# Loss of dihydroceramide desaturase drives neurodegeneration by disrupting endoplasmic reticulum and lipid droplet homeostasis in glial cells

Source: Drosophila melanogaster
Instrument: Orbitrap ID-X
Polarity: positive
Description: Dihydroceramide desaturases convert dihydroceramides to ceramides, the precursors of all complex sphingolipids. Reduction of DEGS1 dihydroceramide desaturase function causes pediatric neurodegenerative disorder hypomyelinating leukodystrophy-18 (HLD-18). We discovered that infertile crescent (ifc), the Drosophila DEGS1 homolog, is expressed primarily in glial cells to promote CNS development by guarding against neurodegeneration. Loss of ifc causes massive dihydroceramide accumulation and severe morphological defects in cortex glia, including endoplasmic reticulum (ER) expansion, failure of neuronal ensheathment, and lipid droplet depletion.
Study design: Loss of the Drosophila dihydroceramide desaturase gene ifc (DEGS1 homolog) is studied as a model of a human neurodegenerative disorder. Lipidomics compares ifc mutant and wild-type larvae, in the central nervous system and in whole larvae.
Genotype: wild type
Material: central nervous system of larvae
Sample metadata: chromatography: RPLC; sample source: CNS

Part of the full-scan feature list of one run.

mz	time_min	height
418.353	3.96	4.4e5
454.374	3.98	5.1e5
400.342	4.10	8.8e5
418.353	4.14	1.2e6
355.284	4.14	4.9e5
328.321	4.46	1.4e6
426.358	4.52	8.6e5
377.236	4.86	1.1e6
602.351	4.90	1.0e6
644.398	4.90	6.6e5
526.431	5.14	4.5e5
412.379	5.19	6.6e5
482.405	5.26	4.9e5
358.368	5.61	9.5e6
462.379	5.61	7.5e5
312.363	5.79	8.6e5
548.301	6.01	7.3e5
618.379	6.03	4.6e6
576.332	6.03	3.0e6
531.274	6.03	2.0e6
632.395	6.03	1.8e6
604.363	6.03	1.5e6
428.374	6.07	5.9e5
504.390	6.71	1.3e6
654.332	6.92	1.2e7
724.410	6.92	6.7e6
637.305	6.92	5.2e6
739.429	6.92	2.4e6
710.394	6.92	1.4e6
681.344	6.92	8.2e5
682.363	6.93	1.5e7
680.348	6.94	9.6e5
738.426	6.95	5.9e6
655.335	6.95	4.5e6
702.494	6.95	6.9e5
711.398	6.95	5.9e5
740.432	6.95	5.8e5
674.463	6.95	4.6e5
354.337	7.52	1.1e6
399.395	7.52	8.4e5
